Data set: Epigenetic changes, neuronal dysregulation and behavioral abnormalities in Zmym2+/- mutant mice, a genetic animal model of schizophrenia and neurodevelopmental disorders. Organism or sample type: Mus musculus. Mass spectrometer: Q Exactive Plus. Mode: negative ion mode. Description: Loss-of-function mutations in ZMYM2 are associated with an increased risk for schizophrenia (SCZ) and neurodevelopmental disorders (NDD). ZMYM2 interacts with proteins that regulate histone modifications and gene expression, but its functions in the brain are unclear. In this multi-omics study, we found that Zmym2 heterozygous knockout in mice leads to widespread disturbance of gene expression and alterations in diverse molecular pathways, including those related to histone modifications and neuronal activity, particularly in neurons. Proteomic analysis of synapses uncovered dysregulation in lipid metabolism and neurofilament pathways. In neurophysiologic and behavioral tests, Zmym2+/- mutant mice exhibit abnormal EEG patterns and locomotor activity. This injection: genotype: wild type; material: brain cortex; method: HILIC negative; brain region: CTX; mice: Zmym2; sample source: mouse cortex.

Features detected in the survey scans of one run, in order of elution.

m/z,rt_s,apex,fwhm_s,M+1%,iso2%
289.116,343,2.6e5,5,10,-
390.255,343,1.5e5,79,-,-
76.970,343,1.5e6,2,-,-
73.030,343,2.5e5,2,-,-
129.019,344,2.1e5,2,-,-
76.970,345,1.5e6,2,-,-
108.996,345,3.0e5,2,7,-
279.567,345,1.4e5,5,22,-
146.966,345,1.4e6,5,-,-
73.030,345,2.6e5,3,-,-
76.970,346,1.7e6,2,-,-
130.087,346,2.2e5,16,-,-
97.988,347,1.9e5,2,-,-
142.999,347,7.3e5,2,-,-
99.009,347,3.7e5,2,-,-
146.966,348,1.1e6,6,-,-
122.976,348,6.6e5,7,-,-
73.030,348,2.5e5,2,-,-
129.019,348,2.2e5,8,-,-
97.988,348,1.9e5,1,-,-
419.064,348,2.2e5,22,-,-
186.974,349,4.6e5,78,-,-
73.030,349,2.6e5,1,-,-
193.054,349,1.3e5,77,-,-
89.024,349,1.3e6,22,-,-
123.992,350,4.5e5,7,-,-
76.970,350,1.8e6,3,-,-
94.981,350,1.3e6,6,-,-
112.052,350,6.2e5,9,-,-
108.996,350,3.7e5,11,-,-
122.976,350,5.4e5,2,-,-
306.077,350,2.7e5,27,-,-
467.036,350,1.6e5,5,15,-
445.054,351,1.4e6,5,12,3
73.030,351,2.6e5,3,-,-
94.981,351,1.3e6,6,-,-
142.999,352,6.6e5,3,-,-
73.030,353,2.8e5,3,-,-
167.997,353,2.4e5,5,5,-
129.019,353,2.0e5,3,-,-
71.014,353,3.4e5,2,-,-
124.999,353,3.4e5,1,-,-
98.972,354,5.9e5,2,-,-
142.999,354,6.7e5,3,-,-
239.017,354,2.2e5,5,7,11
96.976,355,4.6e5,13,-,-
120.013,355,2.6e5,5,-,-
124.999,355,3.2e5,2,-,-
76.970,355,1.6e6,2,-,-
123.992,356,3.9e5,4,-,-
97.988,356,1.8e5,3,-,-
122.976,356,5.6e5,4,-,-
112.052,356,6.3e5,7,-,-
73.030,357,2.6e5,3,-,-
71.014,358,3.8e5,5,-,-
123.992,358,3.8e5,2,-,-
98.972,358,4.3e5,3,-,-
155.947,358,7.1e5,48,-,-
433.297,358,5.9e5,166,-,-
122.976,359,6.5e5,3,-,-
123.992,359,4.0e5,1,-,-
97.988,359,1.9e5,7,-,-
76.970,359,1.5e6,1,-,-
253.021,359,1.5e5,75,-,-
168.963,360,2.6e5,78,-,-
123.992,360,3.8e5,1,-,-
177.040,360,1.7e5,78,-,-
71.014,361,4.6e5,3,-,-
124.999,361,3.1e5,2,-,-
130.087,361,2.1e5,3,-,-
78.966,361,1.9e5,6,-,-
142.999,361,6.9e5,10,-,-
129.019,361,2.4e5,13,-,-
73.030,362,2.7e5,4,-,-
76.970,362,1.8e6,3,-,-
78.959,362,6.8e5,5,-,-
98.972,362,3.3e5,18,-,-
130.087,363,2.1e5,1,-,-
71.014,363,5.1e5,3,-,-
123.992,363,3.6e5,3,-,-
97.988,363,1.5e5,3,-,-
99.009,364,5.2e5,36,-,-
130.087,364,2.0e5,1,-,-
122.985,364,1.8e5,5,-,-
94.981,364,1.5e6,10,-,-
108.996,364,3.5e5,21,-,-
115.004,364,2.8e5,12,-,-
139.015,365,1.6e6,15,-,-
78.959,365,8.0e5,2,-,-
155.947,365,7.6e5,7,-,-
242.080,365,6.2e5,14,9,-
449.292,365,1.5e5,83,-,-
511.329,365,1.8e5,272,-,-
112.052,365,5.9e5,6,-,-
78.959,365,7.3e5,3,-,-
434.300,365,1.3e5,81,-,-
115.004,366,3.1e5,2,-,-
76.970,366,1.5e6,2,-,-
71.014,366,5.4e5,4,-,-
135.030,366,4.1e5,22,-,-
180.982,366,1.3e5,39,-,-
142.999,367,6.6e5,4,-,-
73.030,367,2.6e5,2,-,-
122.985,367,1.8e5,3,-,-
123.992,367,3.5e5,7,-,-
94.981,367,1.3e6,2,-,-
115.004,367,2.9e5,1,-,-
78.966,367,1.6e5,4,-,-
78.959,368,6.4e5,4,2,3
97.988,368,1.7e5,3,-,-
73.030,369,2.6e5,3,5,-
112.052,369,5.7e5,2,-,-
76.970,370,1.6e6,3,-,-
97.988,370,1.5e5,2,-,-
73.030,370,2.7e5,2,-,-
71.014,371,5.5e5,4,-,-
129.019,371,1.9e5,3,-,-
172.992,371,1.4e5,61,-,-
76.970,371,1.5e6,1,-,-
123.992,371,3.5e5,3,-,-
97.988,371,1.7e5,3,-,-
234.922,371,1.6e5,60,-,-
89.024,372,1.3e6,22,-,-
73.030,372,2.8e5,3,-,-
123.992,373,3.1e5,2,-,-
71.014,373,5.0e5,2,-,-
76.970,374,1.7e6,2,-,-
232.925,374,1.6e6,64,-,-
155.947,374,7.8e5,13,-,-
112.052,374,6.0e5,12,-,-
292.892,374,4.5e5,53,-,-
233.925,374,2.4e5,52,-,-
130.087,374,2.2e5,10,-,-
97.988,374,1.4e5,2,-,-
73.030,375,2.5e5,1,7,-
122.976,375,6.5e5,3,-,-
123.992,375,3.3e5,2,-,-
97.988,375,1.4e5,1,-,-
174.962,375,1.4e5,73,-,-
407.282,375,4.7e5,267,-,-
96.976,376,3.1e5,1,-,-
73.030,377,2.8e5,2,-,-
124.999,377,3.2e5,3,-,-
73.030,377,2.8e5,2,-,-
115.004,378,3.8e5,5,-,-
96.976,378,2.8e5,1,-,-
97.988,378,1.5e5,3,-,-
122.976,378,6.3e5,2,-,-
174.955,378,6.1e5,74,-,-
142.999,378,4.8e5,2,-,-
229.083,378,1.8e5,7,13,-
108.996,378,3.0e5,12,-,-
96.976,378,2.8e5,1,-,-
156.944,379,5.1e5,76,-,-
96.976,379,3.0e5,3,-,-
130.051,380,2.6e5,2,-,-
123.992,380,3.4e5,5,-,-
115.004,380,5.1e5,3,-,-
124.999,380,2.7e5,3,-,-
142.999,381,5.0e5,6,-,-
73.030,381,3.0e5,2,-,-
122.976,381,6.2e5,1,-,-
155.947,381,7.8e5,11,-,-
139.015,381,1.5e6,34,-,-
71.014,382,6.9e5,7,-,-
241.060,382,1.9e5,9,-,-
115.004,382,9.1e5,2,-,-
243.160,382,1.4e5,10,19,-
128.035,382,2.4e5,2,-,-
78.959,383,9.4e5,2,-,-
71.014,383,7.0e5,1,-,-
96.976,383,2.8e5,2,-,-
131.054,383,2.3e5,2,-,-
94.981,384,1.5e6,17,-,-
73.030,384,3.0e5,3,-,-
96.993,384,1.5e5,1,-,-
89.024,385,1.2e6,2,-,-
205.072,385,2.5e5,9,-,-
131.054,386,6.7e5,2,-,-
128.035,386,5.2e5,3,-,-
132.030,386,4.8e5,3,-,-
96.993,386,3.8e5,2,-,-
124.999,386,2.9e5,8,-,-
203.068,386,1.9e5,6,-,-
202.072,386,2.4e5,5,-,-
141.017,387,8.1e5,6,-,-
123.992,387,3.5e5,7,-,-
259.018,387,2.3e5,5,-,-
189.060,387,2.8e5,6,-,-
132.030,387,8.5e5,2,-,-
71.014,387,1.4e6,5,-,-
99.045,387,1.8e5,2,-,-
131.054,388,1.6e6,2,-,-
96.993,388,5.9e5,2,-,-
76.970,388,1.3e6,4,-,-
222.015,388,2.2e5,8,-,-
73.030,388,3.1e5,5,-,-
132.030,389,1.3e6,1,-,-
174.033,389,9.4e5,4,-,-
128.035,389,7.9e5,3,-,-
